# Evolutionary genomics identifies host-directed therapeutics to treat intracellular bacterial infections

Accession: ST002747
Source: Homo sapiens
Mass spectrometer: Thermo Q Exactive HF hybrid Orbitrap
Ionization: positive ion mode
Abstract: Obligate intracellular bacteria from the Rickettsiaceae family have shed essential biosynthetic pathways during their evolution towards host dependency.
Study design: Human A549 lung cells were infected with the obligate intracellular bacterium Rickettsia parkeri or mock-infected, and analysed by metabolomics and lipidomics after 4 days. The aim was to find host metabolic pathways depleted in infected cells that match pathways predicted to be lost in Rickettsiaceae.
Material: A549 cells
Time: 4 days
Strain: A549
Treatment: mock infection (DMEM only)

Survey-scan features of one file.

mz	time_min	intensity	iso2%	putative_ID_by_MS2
617.5119	7.05	3.6e7	10
667.5274	7.05	2.6e7	12
662.5723	7.06	1.8e8	11	DG 38:4, C41H72O5 [M+NH4]+
612.5567	7.06	1.3e8	9	DG 34:1, C37H70O5 [M+NH4]+
577.5190	7.06	1.3e7	-	C37H69O4+
339.2893	7.07	2.1e7	3	C21H39O3+
815.7003	7.09	1.3e8	15	SM 42:1;O2, C47H95N2O6P [M+H]+
638.5724	7.10	1.5e8	11	DG 36:2, C39H72O5 [M+NH4]+
643.5276	7.11	2.1e7	11	C39H72NaO5+
789.6856	7.12	4.1e7	-	SM 40:0;O2, C45H93N2O6P [M+H]+
810.6825	7.12	3.9e7	16	HexCer 42:2;O2, C48H91NO8 [M+H]+
774.6014	7.15	1.4e7	12	C43H85NO8P+
782.6065	7.17	2.3e7	16
784.6669	7.17	1.6e7	-	HexCer 40:1;O2, C46H89NO8 [M+H]+
827.7018	7.19	7.2e7	16
800.6167	7.19	2.5e7	12	C45H87NO8P+
894.6949	7.19	1.4e7	19	PC 44:4, C52H96NO8P [M+H]+
850.6320	7.19	1.3e7	18	C49H89NO8P+
802.6889	7.19	9.8e7	6
852.6842	7.19	1.2e7	-	PC O-42:4, C50H94NO7P [M+H]+
801.6863	7.22	1.8e8	-
646.6136	7.22	3.3e7	12
800.6538	7.23	4.3e7	-	PC O-38:2, C46H90NO7P [M+H]+
826.6700	7.24	2.9e7	-	PC O-40:3, C48H92NO7P [M+H]+
827.6697	7.26	1.2e7	-
776.6534	7.29	4.2e7	14	PC O-36:0, C44H90NO7P [M+H]+
831.6953	7.32	8.9e7	14	C47H96N2O7P+
814.6771	7.32	2.2e7	-
802.6688	7.35	1.6e8	15	PC O-38:1, C46H92NO7P [M+H]+
828.6836	7.36	4.4e7	15	PC O-40:2, C48H94NO7P [M+H]+
593.5984	7.37	1.4e7	8
646.6138	7.38	1.8e7	9	Cer 42:3;O2, C42H79NO3 [M+H]+
664.5880	7.38	3.5e7	10
669.5433	7.38	1.3e7	-
822.6741	7.44	2.2e7	14
672.5931	7.45	1.4e7	12
758.6062	7.47	2.3e7	-
841.7158	7.50	1.7e8	16	SM 44:2;O2, C49H97N2O6P [M+H]+
844.6791	7.53	8.7e7	17	PC 40:1, C48H94NO8P [M+H]+
815.7006	7.54	1.4e9	15	SM 42:1;O2, C47H95N2O6P [M+H]+
874.6541	7.54	1.5e7	-	PS 42:1, C48H92NO10P [M+H]+
837.6821	7.57	3.1e7	15
664.5881	7.57	1.5e8	11
870.6950	7.58	1.9e8	17	PC 42:2, C50H96NO8P [M+H]+
896.7107	7.59	5.9e7	20	PC 44:3, C52H98NO8P [M+H]+
669.5433	7.59	1.8e7	13
664.6237	7.60	1.5e7	-
555.5352	7.62	1.4e7	7
581.5508	7.63	3.1e7	9
598.5774	7.63	1.5e7	9
603.5328	7.64	1.8e7	9
828.6928	7.64	1.9e8	16
810.6819	7.64	3.4e7	14	HexCer 42:2;O2, C48H91NO8 [M+H]+
850.6745	7.65	1.9e7	-
645.5435	7.71	1.6e7	11
640.5881	7.72	2.8e7	10	DG 36:1, C39H74O5 [M+NH4]+
666.6036	7.74	1.7e7	-
817.7164	7.76	3.4e7	15	SM 42:0;O2, C47H97N2O6P [M+H]+
670.6113	7.76	2.4e7	-
828.6479	7.76	1.6e7	16	C47H91NO8P+
735.7341	7.77	1.2e7	15
648.6294	7.78	1.3e8	11	Cer 42:2;O2, C42H81NO3 [M+H]+
630.6189	7.79	3.8e7	-
812.6980	7.80	6.2e7	16	HexCer 42:1;O2, C48H93NO8 [M+H]+
622.6139	7.82	3.2e7	-	Cer 40:1;O2, C40H79NO3 [M+H]+
632.6342	7.83	2.5e7	10
834.6796	7.83	1.4e7	-
829.7186	7.86	3.0e7	15
830.6998	7.96	1.9e7	16	PC O-40:1, C48H96NO7P [M+H]+
872.7107	8.12	3.5e7	17	PC 42:1, C50H98NO8P [M+H]+
636.6293	8.13	1.7e7	10	Cer 41:1;O2, C41H81NO3 [M+H]+
666.6399	8.14	3.6e7	13
648.6294	8.14	1.8e7	-
688.6217	8.15	1.2e7	-
898.7263	8.18	5.5e7	19	PC 44:2, C52H100NO8P [M+H]+
843.7320	8.18	3.0e7	17	SM 44:1;O2, C49H99N2O6P [M+H]+
830.6638	8.40	1.2e7	15	C47H93NO8P+
676.6606	8.40	2.0e7	13	Cer 44:2;O2, C44H85NO3 [M+H]+
650.6452	8.45	1.2e8	11	Cer 42:1;O2, C42H83NO3 [M+H]+
632.6346	8.45	3.8e7	-
751.7655	8.45	1.5e7	17
737.7495	8.46	1.4e7	15	C47H97N2O3+
672.6270	8.46	3.4e7	12
634.6500	8.47	2.5e7	11
900.7422	8.78	1.7e7	18	PC 44:1, C52H102NO8P [M+H]+
636.6658	9.00	2.3e7	10
1364.9598	9.19	2.1e7	35
764.6763	9.19	2.0e7	16
1390.9757	9.22	9.3e7	38
790.6920	9.25	2.8e7	18	TG 46:3, C49H88O6 [M+NH4]+
1416.9905	9.31	6.5e7	40
1443.0061	9.37	2.5e7	43
866.7236	9.40	2.8e7	-	TG 52:7, C55H92O6 [M+NH4]+
893.7423	9.43	2.4e7	-
816.7078	9.43	1.8e7	-
1404.9909	9.43	1.2e7	37
892.7391	9.50	3.7e7	-	TG 54:8, C57H94O6 [M+NH4]+
885.6729	9.52	1.2e7	26
880.7182	9.53	3.5e8	23
863.6918	9.53	3.6e7	25
908.7492	9.53	1.4e7	24
964.8118	9.54	1.6e7	29
950.7962	9.55	1.9e7	26
1392.9914	9.56	3.7e7	-
842.7235	9.59	2.4e7	-	TG 50:5, C53H92O6 [M+NH4]+
918.7549	9.59	2.4e7	-
1394.9981	9.59	1.6e7	-
1419.0062	9.60	2.0e8	41
1423.9577	9.60	1.3e7	41
1401.9801	9.61	1.9e7	42
968.7704	9.61	1.6e7	-	TG 60:12, C63H98O6 [M+NH4]+
766.6922	9.62	6.6e7	14	TG 44:1, C47H88O6 [M+NH4]+
994.7860	9.62	1.4e7	-	TG 62:13, C65H100O6 [M+NH4]+
792.7079	9.66	1.8e8	17
862.7863	9.66	1.9e7	25
876.8015	9.67	1.5e7	21
1445.0218	9.69	8.7e7	44
902.8174	9.73	2.0e7	-	C57H108NO6+
888.8021	9.74	2.3e7	21
818.7236	9.74	2.3e8	19
944.7705	9.74	1.3e7	-	TG 58:10, C61H98O6 [M+NH4]+
1471.0375	9.77	3.4e7	45
1433.0219	9.80	2.4e7	41
845.7424	9.82	7.4e7	-
868.7392	9.83	3.9e7	-	TG 52:6, C55H94O6 [M+NH4]+
895.7581	9.86	8.8e7	-
894.7550	9.89	1.4e8	-
920.7704	9.93	1.7e8	-
844.7391	9.93	1.3e8	-	TG 50:4, C53H94O6 [M+NH4]+
806.7236	9.93	1.7e7	19	TG 47:2, C50H92O6 [M+NH4]+
1421.0218	9.93	4.3e7	-
914.8179	9.96	1.3e7	-
1422.0250	9.96	3.6e7	-
946.7858	9.99	5.2e7	-
832.7390	9.99	2.7e7	-	TG 49:3, C52H94O6 [M+NH4]+
1447.0372	9.99	1.7e8	43
1430.0101	9.99	1.4e7	49
870.7545	10.00	1.4e8	-	TG 52:5, C55H96O6 [M+NH4]+
940.8330	10.00	1.2e7	-
858.7545	10.02	1.7e7	-	TG 51:4, C54H96O6 [M+NH4]+
1475.0596	10.04	1.9e7	-
896.7701	10.06	7.5e7	-	TG 54:6, C57H98O6 [M+NH4]+
1473.0526	10.06	4.3e7	-
768.7075	10.06	2.4e7	16
864.8016	10.08	2.4e7	20
878.8161	10.08	2.1e7	19
794.7234	10.09	2.3e8	16
820.7391	10.13	6.1e8	17	TG 48:2, C51H94O6 [M+NH4]+
890.8174	10.13	5.5e7	20
904.8324	10.13	4.3e7	-
549.4877	10.13	1.2e7	-	C35H65O4+
972.8014	10.16	1.3e7	-	TG 60:10, C63H102O6 [M+NH4]+
1461.0532	10.18	1.3e7	41
846.7548	10.19	6.8e8	20	TG 50:3, C53H96O6 [M+NH4]+
916.8330	10.19	5.2e7	-
930.8483	10.19	4.3e7	-
954.7918	10.20	2.0e7	23
884.7703	10.20	1.2e7	-	TG 53:5, C56H98O6 [M+NH4]+
918.8413	10.21	1.2e7	-
851.7098	10.22	1.5e7	-	C53H96O6 [M+Na]+
872.7702	10.25	3.2e8	-	TG 52:4, C55H98O6 [M+NH4]+
942.8485	10.25	2.5e7	-
956.8635	10.25	2.2e7	-
1423.0370	10.28	1.8e7	41
943.8519	10.29	1.8e7	-
922.7857	10.32	2.4e8	-
1449.0521	10.32	2.2e7	40
808.7390	10.32	1.9e7	18
992.8640	10.32	1.3e7	-
948.8012	10.32	1.7e8	-
834.7546	10.35	5.6e7	19	TG 49:2, C52H96O6 [M+NH4]+
1475.0683	10.35	5.4e7	47
974.8169	10.39	2.2e7	-	TG 60:9, C63H104O6 [M+NH4]+
968.8640	10.42	1.6e7	-
898.7858	10.43	2.4e8	-
860.7704	10.43	6.4e7	-	TG 51:3, C54H98O6 [M+NH4]+
982.8788	10.43	1.5e7	-
854.7605	10.44	2.6e7	23
924.8015	10.46	1.4e8	-	TG 56:6, C59H102O6 [M+NH4]+
880.7761	10.47	7.9e7	21
886.7858	10.47	3.5e7	-	TG 53:4, C56H100O6 [M+NH4]+
906.7909	10.48	2.7e7	28
906.8479	10.51	3.2e7	-
829.7987	10.51	5.9e7	-
796.7396	10.51	3.3e7	18	TG 46:0, C49H94O6 [M+NH4]+
822.7552	10.52	4.9e8	18	TG 48:1, C51H96O6 [M+NH4]+
549.4878	10.52	2.1e7	-	C35H66O5 [M+H-H2O]+
853.7260	10.52	1.9e7	17
907.8516	10.53	2.0e7	-
892.8334	10.53	4.6e7	18
933.8671	10.53	4.4e7	-
848.7708	10.55	1.1e9	19	TG 50:2, C53H98O6 [M+NH4]+
934.8709	10.55	1.3e7	-
918.8489	10.57	8.6e7	22
932.8637	10.57	6.0e7	-
851.7804	10.57	5.1e7	-
904.8323	10.57	1.6e7	-	C57H110NO6+
890.8022	10.58	1.3e7	-
575.5036	10.59	1.6e7	-
874.7863	10.60	1.0e9	21
958.8795	10.60	5.6e7	-
912.8017	10.60	1.6e7	-	TG 55:5, C58H102O6 [M+NH4]+
944.8645	10.60	8.2e7	-
946.8725	10.60	1.9e7	-
915.8127	10.60	1.8e7	-
945.8677	10.62	5.4e7	-
959.8829	10.62	3.6e7	11
879.7419	10.65	1.4e7	-
984.8950	10.67	2.6e7	-
970.8803	10.67	3.3e7	-	C62H116NO6+
900.8019	10.68	4.7e8	-
950.8169	10.71	6.8e7	-	TG 58:7, C61H104O6 [M+NH4]+
976.8325	10.71	3.5e7	-	TG 60:8, C63H106O6 [M+NH4]+
905.7572	10.71	1.3e7	-
780.7445	10.71	1.2e7	-	C49H94O5 [M+NH4]+
836.7706	10.74	4.2e7	21	TG 49:1, C52H98O6 [M+NH4]+
906.7949	10.75	1.9e7	-
862.7865	10.77	1.1e8	21	TG 51:2, C54H100O6 [M+NH4]+
806.7602	10.77	3.6e7	16	C51H96O5 [M+NH4]+
888.8021	10.77	9.6e7	23	TG 53:3, C56H102O6 [M+NH4]+
832.7759	10.77	3.3e7	-
926.8175	10.79	2.6e8	-	TG 56:5, C59H104O6 [M+NH4]+
996.8958	10.79	1.6e7	-
1010.9108	10.80	1.6e7	-
928.8245	10.82	6.3e7	-
952.8324	10.82	1.0e8	29	C61H110NO6+
882.7919	10.85	1.1e8	-	C57H104NO5+
908.8072	10.85	1.5e8	25
934.8223	10.85	3.3e7	-
978.8461	10.88	4.7e7	-
914.8166	10.88	3.7e7	-	TG 55:4, C58H104O6 [M+NH4]+
1004.8628	10.89	1.7e7	-	C65H114NO6+
920.8644	10.91	5.1e7	-
934.8786	10.93	3.6e7	21
824.7708	10.93	2.0e7	17
940.8327	10.93	1.9e7	-	TG 57:5, C60H106O6 [M+NH4]+
850.7862	10.93	5.7e8	19
946.8798	10.93	8.8e7	25
960.8947	10.93	6.1e7	26
921.8671	10.93	3.2e7	-
917.8282	10.93	2.3e7	27
876.8019	10.95	1.3e9	21	TG 52:2, C55H102O6 [M+NH4]+
577.5188	10.95	2.4e7	12	C37H69O4+
932.8636	10.95	1.7e7	-	C59H114NO6+
906.8385	10.95	1.2e7	-
902.8174	10.97	8.8e8	22	TG 54:3, C57H104O6 [M+NH4]+
603.5344	10.97	1.5e7	-	C39H71O4+
986.9109	10.99	3.8e7	33
972.8954	11.00	6.1e7	27	C62H118NO6+
369.3516	11.00	3.1e7	6	C27H45+
943.8447	11.00	1.4e7	-
884.8064	11.01	3.3e7	-
907.7731	11.02	1.8e7	16
881.7569	11.02	1.7e7	-
858.7913	11.02	1.4e7	-
998.9110	11.04	1.8e7	-
928.8329	11.06	2.6e8	-	TG 56:4, C59H106O6 [M+NH4]+
1012.9260	11.06	1.4e7	-
782.7598	11.09	1.2e7	16	C49H96O5 [M+NH4]+
954.8485	11.10	1.4e8	27	TG 58:5, C61H108O6 [M+NH4]+
808.7756	11.10	7.7e7	19	C51H98O5 [M+NH4]+
864.8012	11.10	3.1e7	20	TG 51:1, C54H102O6 [M+NH4]+
890.8171	11.12	7.6e7	20	TG 53:2, C56H104O6 [M+NH4]+
834.7913	11.13	1.4e8	18	C53H104NO5+
904.8700	11.14	1.4e7	26
918.8857	11.14	1.3e7	22
563.5400	11.15	1.6e7	9
860.8069	11.15	7.7e7	22	C55H102O5 [M+NH4]+
916.8327	11.17	5.7e7	22	TG 55:3, C58H106O6 [M+NH4]+
980.8636	11.18	7.6e7	26	C63H114NO6+
1006.8782	11.21	3.1e7	-	C65H116NO6+
942.8477	11.21	2.2e7	-	TG 57:4, C60H108O6 [M+NH4]+
910.8232	11.23	5.9e7	-
936.8386	11.26	5.2e7	-
886.8222	11.27	4.1e7	-
912.8363	11.27	3.2e7	-
878.8175	11.32	3.0e8	21	TG 52:1, C55H104O6 [M+NH4]+
974.9111	11.33	5.5e7	26
988.9261	11.33	4.5e7	24
948.8952	11.33	3.2e7	21
962.9095	11.33	2.4e7	25
904.8331	11.34	5.9e8	22	TG 54:2, C57H106O6 [M+NH4]+
1000.9267	11.34	2.7e7	27
1014.9420	11.34	2.4e7	26	C65H124NO6+
930.8485	11.34	3.8e8	24
909.7882	11.35	1.3e7	-	C57H106O6 [M+Na]+
956.8641	11.39	1.4e8	26	TG 58:4, C61H110O6 [M+NH4]+
938.8535	11.39	2.1e7	-
982.8796	11.44	7.0e7	28	TG 60:5, C63H112O6 [M+NH4]+
1032.8954	11.44	1.4e7	-
920.9008	11.46	1.9e7	-
907.8887	11.46	1.2e7	-
836.8071	11.47	1.9e8	19
862.8226	11.47	1.9e8	21
810.7913	11.47	3.7e7	18
563.5400	11.47	3.6e7	-
537.5238	11.47	1.9e7	9
589.5556	11.47	1.3e7	-
906.8853	11.48	1.8e7	-
932.9013	11.48	1.5e7	27
946.9167	11.49	1.5e7	26
921.9044	11.50	1.2e7	10
888.8383	11.50	4.6e7	25	C57H106O5 [M+NH4]+
1008.8950	11.50	4.2e7	28	TG 62:6, C65H114O6 [M+NH4]+
918.8471	11.50	2.6e7	21
944.8637	11.50	2.6e7	21
1034.9094	11.51	1.2e7	-
914.8539	11.62	3.6e7	22
940.8691	11.64	1.5e7	-
958.8801	11.68	2.9e8	25	TG 58:3, C61H112O6 [M+NH4]+
932.8646	11.68	2.5e8	22	TG 56:2, C59H110O6 [M+NH4]+
1028.9582	11.68	1.9e7	-
963.8354	11.68	1.2e7	-
984.8955	11.69	1.2e8	29	TG 60:4, C63H114O6 [M+NH4]+
906.8490	11.69	8.6e7	22	TG 54:1, C57H108O6 [M+NH4]+
1042.9738	11.69	2.0e7	29	C67H128NO6+
1016.9575	11.69	2.0e7	28
1002.9426	11.69	1.7e7	29
1010.9110	11.80	3.7e7	-	TG 62:5, C65H116O6 [M+NH4]+
864.8385	11.83	9.2e7	20
890.8541	11.83	6.4e7	23
972.8952	11.83	2.8e7	24	TG 59:3, C62H114O6 [M+NH4]+
946.8791	11.83	2.2e7	19
838.8228	11.83	2.2e7	18
1036.9262	11.83	2.1e7	-	C67H122NO6+
916.8695	11.85	2.8e7	27	C59H110O5 [M+NH4]+
998.9103	11.85	1.2e7	-	C64H120NO6+
942.8850	11.90	1.5e7	-	C61H116NO5+
986.9113	11.93	4.3e8	26	TG 60:3, C63H116O6 [M+NH4]+
960.8959	11.93	3.4e8	24	TG 58:2, C61H114O6 [M+NH4]+
1012.9267	11.93	1.4e8	-	TG 62:4, C65H118O6 [M+NH4]+
1014.9335	11.93	4.0e7	-
1071.0051	11.93	3.3e7	27
1056.9896	11.93	3.2e7	-
1044.9890	11.93	3.0e7	27
1030.9736	11.93	2.7e7	28
1013.9299	11.96	9.6e7	-
934.8802	11.96	6.9e7	25	TG 56:1, C59H112O6 [M+NH4]+
1038.9423	12.00	3.6e7	-	C67H120O6 [M+NH4]+
1064.9569	12.00	1.9e7	-
1000.9270	12.01	4.3e7	25	TG 61:3, C64H118O6 [M+NH4]+
974.9114	12.02	4.5e7	23	TG 59:2, C62H116O6 [M+NH4]+
918.8855	12.02	5.6e7	24
892.8699	12.02	4.2e7	21	C57H114NO5+
944.9012	12.02	2.8e7	24	C61H118NO5+
1026.9418	12.02	1.2e7	-
948.8948	12.03	1.6e7	24
1020.9330	12.05	3.6e7	-
369.3516	12.05	1.4e7	5	C27H45+
1099.0361	12.06	2.8e7	33
1085.0205	12.06	2.8e7	-
994.9204	12.06	1.6e7	59
988.9270	12.07	3.6e8	26	TG 60:2, C63H118O6 [M+NH4]+
1014.9423	12.07	3.4e8	28	TG 62:3, C65H120O6 [M+NH4]+
1040.9574	12.07	5.6e7	-
1073.0205	12.07	3.2e7	29
1059.0050	12.07	3.1e7	31
962.9115	12.09	1.0e8	25	TG 58:1, C61H116O6 [M+NH4]+
1047.0039	12.09	1.2e7	20
1066.9728	12.11	2.2e7	-
1028.9572	12.11	2.3e7	27
946.9168	12.12	5.2e7	25
1002.9420	12.12	3.5e7	25
972.9323	12.12	2.8e7	-
920.9010	12.13	2.5e7	22	C59H114O5 [M+NH4]+
976.9262	12.13	1.7e7	24
1048.9634	12.14	2.2e7	-	C69H126NO5+
1042.9731	12.16	9.6e7	28
1022.9486	12.16	3.0e7	-
1068.9880	12.16	2.3e7	-
1016.9580	12.17	1.7e8	27	TG 62:2, C65H122O6 [M+NH4]+
1101.0518	12.17	1.9e7	30
1087.0361	12.17	1.7e7	34
990.9424	12.17	9.8e7	26
369.3515	12.17	1.4e7	5
974.9477	12.20	5.7e7	27
1000.9627	12.20	1.8e7	-
948.9322	12.20	3.1e7	24
1050.9771	12.20	1.3e7	-
1071.0038	12.22	3.2e7	32
1097.0177	12.22	1.5e7	-
1026.9770	12.22	1.2e7	-
1044.9868	12.23	3.3e7	27
1002.9791	12.26	1.8e7	28
976.9636	12.26	2.0e7	25
1099.0348	12.27	2.0e7	34
